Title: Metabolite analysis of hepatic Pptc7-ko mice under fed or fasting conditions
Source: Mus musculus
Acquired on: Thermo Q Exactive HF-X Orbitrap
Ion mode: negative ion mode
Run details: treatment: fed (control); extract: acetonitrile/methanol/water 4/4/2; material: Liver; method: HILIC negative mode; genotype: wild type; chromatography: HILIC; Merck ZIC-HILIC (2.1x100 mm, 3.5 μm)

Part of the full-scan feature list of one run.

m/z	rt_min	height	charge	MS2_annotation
738.5090	6.60	2.4e7	1	PE 36:4, C41H74NO8P [M-H]-
197.0312	6.66	7.5e6	-
129.0185	6.71	6.7e6	-	C5H5O4-
740.5240	6.75	9.3e6	1	PE 36:3, C41H76NO8P [M-H]-
742.5401	6.79	7.4e6	1
146.9652	6.82	5.4e7	-
714.5090	6.82	1.8e7	1	PE 34:2, C39H74NO8P [M-H]-
370.8689	6.82	6.4e6	1
143.9907	6.83	9.1e6	-
155.0010	6.87	7.3e7	-
254.0154	6.93	6.2e7	1
232.9789	6.93	8.9e6	-
172.9573	6.96	6.3e7	-
154.9467	6.96	1.5e7	-
173.9569	6.96	6.7e6	1
885.5515	7.03	7.6e7	1
883.5354	7.03	7.4e6	1	PI 38:5, C47H81O13P [M-H]-
868.6077	7.04	7.2e6	1	C48H87NO10P-
864.5775	7.05	2.8e7	1
840.5773	7.06	2.2e7	1
857.5199	7.09	1.4e7	1
844.6079	7.10	1.2e7	1	C46H87NO10P-
842.5912	7.10	1.2e7	1
816.5779	7.12	6.3e7	1	C42H80NO8P [M+CH3COO]-
742.5405	7.12	8.8e6	1
833.5199	7.15	8.0e6	1	PI 34:2, C43H79O13P [M-H]-
232.9246	7.17	2.0e7	-
267.0737	7.18	3.5e7	1
217.0028	7.32	3.7e7	-	C4H9O8S-
235.9736	7.32	2.4e7	1
156.9902	7.32	8.8e6	1
223.0198	7.32	7.0e6	1
864.5776	7.37	2.9e7	1
840.5774	7.38	1.9e7	1
152.0015	7.38	8.4e6	1	C3H6NO4S-
842.5902	7.41	7.1e6	1
844.6077	7.41	6.8e6	1
124.9905	7.42	1.0e8	1
144.0658	7.42	7.2e6	1	C6H10NO3-
816.5775	7.43	2.7e7	1	C42H80NO8P [M+CH3COO]-
253.0314	7.48	7.7e6	-
254.0154	7.50	3.1e7	1
236.0047	7.50	2.5e7	1
114.9354	7.52	8.4e6	-
141.0162	7.62	1.6e8	1
146.9652	7.62	8.2e7	-
201.0252	7.63	8.5e6	-
125.8990	7.68	1.2e7	-
185.0427	7.68	6.7e6	-
103.0392	7.69	6.3e7	1
174.0014	7.77	1.4e7	-
171.0269	7.80	3.1e7	1
221.0121	7.81	2.2e8	1
201.0377	7.81	9.1e7	1
87.0080	7.81	1.0e7	-
186.0451	7.81	8.9e6	-
293.0337	7.81	8.6e6	1
277.0243	7.81	6.8e6	1
247.0136	7.81	6.7e6	1
222.0111	7.81	6.0e6	-
89.0235	7.81	3.2e9	1
187.0415	7.81	4.8e7	1
179.0556	7.81	1.5e7	1
307.0349	7.81	9.2e6	1
89.0087	7.85	8.1e6	-
452.2787	7.87	6.9e6	1	LPE 16:0, C21H44NO7P [M-H]-
157.0360	7.90	2.9e7	1
554.3470	7.91	2.1e7	1
480.3100	7.91	8.1e6	1
141.0162	7.92	1.3e8	1
156.9902	7.92	6.1e6	1
217.0028	7.95	3.1e7	1
201.0252	7.96	7.8e6	1
123.9012	7.96	2.1e7	-
190.8589	7.96	1.4e7	-
192.8559	7.96	8.2e6	-
163.8397	7.97	2.5e7	-
165.8367	7.97	2.3e7	-
255.8222	7.97	1.8e7	-
257.8193	7.97	1.8e7	-
209.9488	7.98	1.3e8	1
226.9963	7.98	8.4e7	1
197.8076	7.98	3.0e7	1
195.8106	7.98	2.4e7	1
182.9296	7.99	4.9e7	1
134.8938	7.99	2.7e7	-
155.9104	7.99	1.2e7	-
157.9076	7.99	8.0e6	-
160.8414	8.00	3.7e7	1
136.8909	8.00	8.9e6	-
164.8356	8.01	9.3e6	-
92.9271	8.03	1.8e7	-
94.9241	8.03	1.2e7	-
128.0345	8.06	2.2e7	1	C5H6NO3-
208.9343	8.07	2.8e7	-
210.9313	8.07	1.2e7	-
156.9116	8.07	1.1e7	1
136.8620	8.08	2.9e7	-
116.9716	8.08	7.6e6	-
134.8647	8.09	8.5e7	-
132.8671	8.09	7.5e7	-
130.9565	8.09	6.1e6	-
226.9963	8.09	1.3e8	1
142.9978	8.09	6.2e7	1	C5H3O5-
134.8938	8.09	3.6e7	-
218.1032	8.09	3.2e7	1	pantothenic acid, C9H17NO5 [M-H]-
197.8076	8.09	3.0e7	1
208.9855	8.09	2.8e7	-
195.8106	8.09	2.3e7	-
209.9488	8.09	1.6e7	1
99.0079	8.09	1.3e7	1
82.9532	8.09	1.3e7	-
173.0086	8.09	1.2e7	-	C6H5O6-
136.8909	8.09	1.2e7	-
112.9871	8.09	1.0e7	1
111.0079	8.09	9.8e6	1
210.9826	8.09	8.7e6	1
129.0185	8.09	8.6e6	1
71.0128	8.09	7.0e6	-
582.3785	8.09	6.5e6	1
169.8335	8.10	1.1e7	-
167.8364	8.11	6.4e6	-
578.3471	8.12	1.4e7	1
554.3472	8.13	6.2e7	1
480.3100	8.13	2.6e7	1
123.9013	8.13	2.1e7	-
125.8990	8.18	1.2e7	-
164.0711	8.20	4.4e7	1	C9H11NO2 [M-H]-
189.0400	8.20	6.5e6	1	C7H9O6-
114.9354	8.21	8.8e6	1
130.0865	8.38	1.5e8	1
212.0902	8.38	8.7e6	1
254.0155	8.53	3.3e7	1
203.0823	8.53	2.3e7	1	Tryptophan, C11H12N2O2 [M-H]-
236.0048	8.53	1.7e7	1	C6H6NO9-
296.6172	8.53	1.2e7	2
235.9736	8.63	6.8e6	-
146.9652	8.68	8.4e7	1
142.0195	8.79	7.9e6	-
299.0063	8.83	6.5e6	-
141.0162	8.84	1.7e8	-
156.9902	8.84	7.4e6	-
148.0430	8.87	1.0e7	1
217.0029	9.08	6.5e7	1
201.0252	9.08	1.9e7	-
116.0708	9.25	4.9e7	1
215.0326	9.26	6.9e7	1
242.0517	9.26	5.7e7	1
119.0341	9.26	4.4e7	1
146.0451	9.26	6.0e6	1
239.0772	9.30	4.8e7	-	C8H15O8-
217.0295	9.30	2.2e7	1
85.0286	9.30	7.3e6	1
128.0345	9.31	1.6e7	1	C5H6NO3-
179.0556	9.34	8.4e7	1
113.0236	9.34	5.1e7	1
71.0129	9.34	2.7e7	1
161.0449	9.34	2.6e7	1
143.0342	9.34	1.2e7	-
101.0235	9.35	2.3e7	1
221.0664	9.36	6.0e6	1
180.0660	9.40	2.3e7	1
128.0345	9.41	1.3e7	-
185.0216	9.41	1.0e7	1	C4H10O6P-
238.0932	9.44	1.2e7	1	C8H16NO7-
187.0720	9.47	2.0e7	1	Aceglutamide, C7H12N2O4 [M-H]-
167.0205	9.57	4.3e7	1	C5H4N4O3 [M-H]-
146.9652	9.64	4.4e7	-
254.0155	9.78	4.4e7	1
236.0048	9.78	1.7e7	1
142.9978	9.78	1.6e7	1	C5H3O5-
181.0283	9.78	1.2e7	1
226.9963	9.78	9.3e6	-
114.0552	9.79	1.9e7	1
135.0291	9.79	1.2e7	1
514.6733	9.79	7.3e6	2
501.6658	9.81	7.3e6	2
513.6656	9.81	6.0e6	2
115.0028	9.83	1.5e7	1
500.6579	9.83	7.4e6	2
87.0078	9.87	2.8e7	1
175.0243	9.88	6.9e8	1
238.0204	9.88	1.2e7	1
166.0287	9.89	7.5e6	1
232.9246	9.93	1.5e7	-
232.9790	9.93	6.2e6	-
357.0894	9.94	7.0e6	1
245.0433	9.95	4.7e7	1	C6H14O8P-
195.0507	9.97	1.2e8	1
235.9536	9.98	1.2e7	-
313.9312	9.98	9.4e6	-
116.9277	9.98	6.8e6	-
172.9574	10.00	3.6e7	-
154.9467	10.00	7.0e6	-
146.9652	10.01	2.8e7	-
366.0800	10.03	8.7e6	1
241.0118	10.04	7.0e6	1	C6H10O8P-
123.9171	10.06	5.9e6	-
124.0066	10.11	1.9e9	1
79.9564	10.11	7.6e7	-
125.0059	10.11	1.3e7	-
249.0221	10.12	1.2e8	1
499.0520	10.12	1.3e7	1
125.0035	10.12	6.7e6	-
271.0042	10.13	1.1e7	-
348.0873	10.17	1.8e8	1
175.0243	10.17	9.7e6	-	C6H7O6-
448.0126	10.17	6.4e6	1
134.8938	10.18	7.6e6	-
635.1554	10.18	6.1e6	1
572.0810	10.19	7.7e7	1
286.0605	10.20	3.3e8	1
166.0173	10.20	9.5e7	1	C4H8NO4S-
383.1147	10.20	6.7e6	1	S-adenosylhomocysteine, C14H20N6O5S [M-H]-
116.9277	10.21	9.1e6	-
141.0162	10.25	5.2e7	1
217.0028	10.25	9.5e6	-
348.0874	10.29	8.0e6	1
161.0449	10.31	1.5e7	1	Meglutol, C6H10O5 [M-H]-
664.1186	10.31	1.4e7	1
224.0233	10.32	6.1e6	1
118.0501	10.33	3.2e7	1
235.9536	10.37	2.3e7	-
404.1049	10.37	8.6e6	-
88.0395	10.38	5.1e8	1
146.9652	10.38	3.2e7	-
184.0278	10.38	8.9e6	1
170.0429	10.38	7.9e6	1
89.0427	10.39	1.8e7	1
313.9313	10.41	1.8e7	-
286.0605	10.42	4.1e7	1	C8H16NO8S-
79.9564	10.42	9.5e6	-
320.0924	10.45	1.3e7	1
324.0938	10.45	9.6e6	1	N-Glycolylneuraminic acid, C11H19NO10 [M-H]-
145.0135	10.46	1.3e7	1	C5H5O5-
101.0235	10.46	1.2e7	1	C4H5O3-
130.0614	10.47	1.1e7	1	C4H8N3O2-
94.9797	10.49	1.1e7	-
232.9247	10.51	2.2e7	-
292.8918	10.51	7.6e6	-
310.9023	10.51	7.5e6	-
208.9343	10.51	6.5e6	-
79.9564	10.54	7.6e6	-
188.0560	10.56	3.9e7	1	N-acetyl-dl-glutamic acid, C7H11NO5 [M-H]-
403.5559	10.56	1.4e7	2
249.0551	10.56	8.2e6	1	gamma-Glutamylcysteine, C8H14N2O5S [M-H]-
125.0170	10.59	4.8e7	1
98.0061	10.59	9.4e6	-
228.0811	10.59	8.2e6	1
117.0185	10.60	4.9e8	1
73.0285	10.60	3.5e7	1
179.0556	10.60	2.5e7	1
193.0350	10.60	2.5e7	1	C6H9O7-
239.0773	10.60	1.6e7	1
99.0079	10.60	1.2e7	1
161.0449	10.60	1.0e7	1
174.0403	10.61	2.7e7	1
108.0116	10.61	1.7e7	-
82.9532	10.62	1.7e7	-
79.9564	10.62	7.3e6	-
84.9503	10.62	6.2e6	-
147.0292	10.63	1.2e8	1	C5H7O5-
288.1205	10.63	1.1e8	1
558.0654	10.63	8.4e7	1	C15H22N5O14P2-
135.0291	10.63	7.4e7	1	C4H7O5-
194.9055	10.63	2.6e7	-
213.0072	10.63	9.7e6	-
481.0506	10.63	7.4e6	1
129.0185	10.64	1.8e7	1
173.0086	10.64	1.3e7	1
273.0384	10.64	1.1e7	1
684.0523	10.64	8.4e6	1
389.5165	10.64	7.1e6	2
606.0756	10.65	2.1e8	1
302.5339	10.65	7.0e7	2
468.1296	10.67	6.3e6	1
306.0768	10.71	2.3e9	1
145.0612	10.71	7.0e8	1
272.0891	10.71	8.9e7	1	C10H14N3O6-
127.0505	10.71	3.7e7	1	C5H7N2O2-
305.7298	10.71	2.0e7	1
288.0663	10.71	1.4e7	1	C10H14N3O5S-
306.4195	10.71	1.3e7	1
254.0783	10.71	1.2e7	1	C10H12N3O5-
228.0989	10.71	7.9e6	-	C9H14N3O4-
210.0881	10.71	6.3e6	1	C9H12N3O3-
382.5506	10.72	2.7e7	2
613.1609	10.72	2.0e7	1
328.0586	10.72	2.0e7	1
766.1092	10.72	8.6e6	1	C21H35N7O16P3S-
131.0343	10.74	6.6e6	-	C5H7O4-
236.9879	10.76	7.1e6	-
133.0135	10.78	8.9e8	1
308.9922	10.78	1.0e7	1
71.0129	10.78	7.0e6	1
115.0028	10.79	6.2e7	1
535.0378	10.79	6.3e6	1	UDP-xylose, C14H22N2O16P2 [M-H]-
351.0572	10.82	8.7e7	1
131.0455	10.83	9.6e6	1
282.0204	10.84	2.6e7	2
587.0305	10.84	1.3e7	1
565.0486	10.85	4.3e8	1	Uridine diphosphate glucose, C15H24N2O17P2 [M-H]-
74.0238	10.85	1.1e8	1
643.0259	10.85	7.8e6	1
146.0452	10.87	4.3e8	1	C5H9NO4 [M-H]-
128.0345	10.87	4.2e7	1
102.0552	10.87	3.9e7	1
104.0344	10.88	2.8e7	1
247.0936	10.88	6.6e6	1
268.0499	10.89	7.3e6	1
132.0295	10.90	1.2e8	1	C4H7NO4 [M-H]-
540.0548	10.92	1.2e8	1
662.1032	10.92	6.2e7	1
355.0884	10.92	1.7e7	1	C12H19O12-
346.0560	10.95	5.8e8	1
693.1199	10.95	1.5e7	1	C20H27N10O14P2-
424.0337	10.96	8.2e7	1
406.0229	10.96	1.4e7	1
333.0595	10.97	2.5e7	1
332.0310	10.98	4.2e7	2
502.0110	10.98	1.3e7	1
665.0697	10.98	7.5e6	1
235.9535	11.01	1.3e7	-
208.9343	11.01	7.8e6	-
313.9312	11.01	6.4e6	-
370.8689	11.02	6.3e6	1
116.9277	11.02	6.1e6	-
194.9054	11.03	3.2e7	-
82.9532	11.03	1.9e7	-
310.9023	11.03	1.4e7	-
304.1152	11.03	8.2e6	1
84.9503	11.03	7.1e6	-
174.0515	11.03	6.0e6	1
270.9255	11.04	1.4e7	-
629.1355	11.05	1.3e7	1
404.0515	11.05	6.4e6	1
96.9592	11.06	6.2e8	1
174.9369	11.07	1.6e8	-
232.9246	11.07	6.0e7	-
252.9148	11.07	5.0e7	-
194.9270	11.07	2.2e7	-
176.9330	11.07	1.1e7	-
175.9364	11.07	9.4e6	1
292.9461	11.07	8.8e6	-
292.8918	11.08	1.4e7	-
233.9241	11.08	8.8e6	1
253.0388	11.08	8.5e6	1
175.0242	11.10	1.6e7	1
160.0609	11.11	3.9e7	1
154.0615	11.11	8.5e6	1
235.9535	11.11	7.3e6	-
208.9343	11.11	6.1e6	-
289.0680	11.12	1.9e7	1
271.0574	11.12	7.9e6	1
478.9836	11.13	2.5e7	1
203.0670	11.13	2.1e7	1
185.0563	11.13	7.7e6	1
323.0288	11.14	4.2e8	1
401.0062	11.14	1.3e8	1
112.9364	11.14	1.2e8	-
382.9957	11.14	1.9e7	1
114.9321	11.14	1.1e7	-
647.0653	11.14	1.0e7	1
422.9542	11.14	6.6e6	1
494.9884	11.15	1.0e7	1
435.0213	11.15	6.5e6	1
266.9401	11.17	9.2e7	-
362.9281	11.17	1.3e7	1
326.9068	11.17	1.2e7	1
284.9505	11.17	9.3e6	-
267.9394	11.17	8.7e6	1
268.9369	11.17	6.2e6	-
188.9622	11.18	2.5e8	1
110.9844	11.18	1.3e8	1
78.9581	11.18	9.8e7	-
282.9448	11.18	7.6e7	-
222.9776	11.18	2.5e7	1
210.9102	11.18	1.6e7	-
264.9342	11.18	1.3e7	-
189.9616	11.18	1.3e7	-
342.9116	11.19	4.3e7	1
288.8881	11.19	1.1e7	-
420.8891	11.19	6.7e6	1
579.0280	11.21	1.3e8	1	Uridine 5'-diphosphoglucuronic acid, C15H22N2O18P2 [M-H]-
289.0101	11.21	6.3e7	1
402.9952	11.21	2.5e7	1
300.0010	11.21	1.3e7	1
289.5118	11.21	1.1e7	2
375.9926	11.21	8.8e6	1
88.0395	11.22	9.2e6	-
426.0227	11.23	1.2e8	1
504.0000	11.23	2.9e7	1
225.0072	11.23	1.3e7	1	C6H9O7S-
425.0176	11.25	9.4e6	-
347.0401	11.25	5.3e7	1	Inosine-5'-monophosphate, C10H13N4O8P [M-H]-
171.0059	11.27	7.1e8	1
343.0203	11.27	1.2e8	1
212.9623	11.27	7.4e7	1
402.9872	11.27	7.2e7	1
366.9659	11.27	2.7e7	1
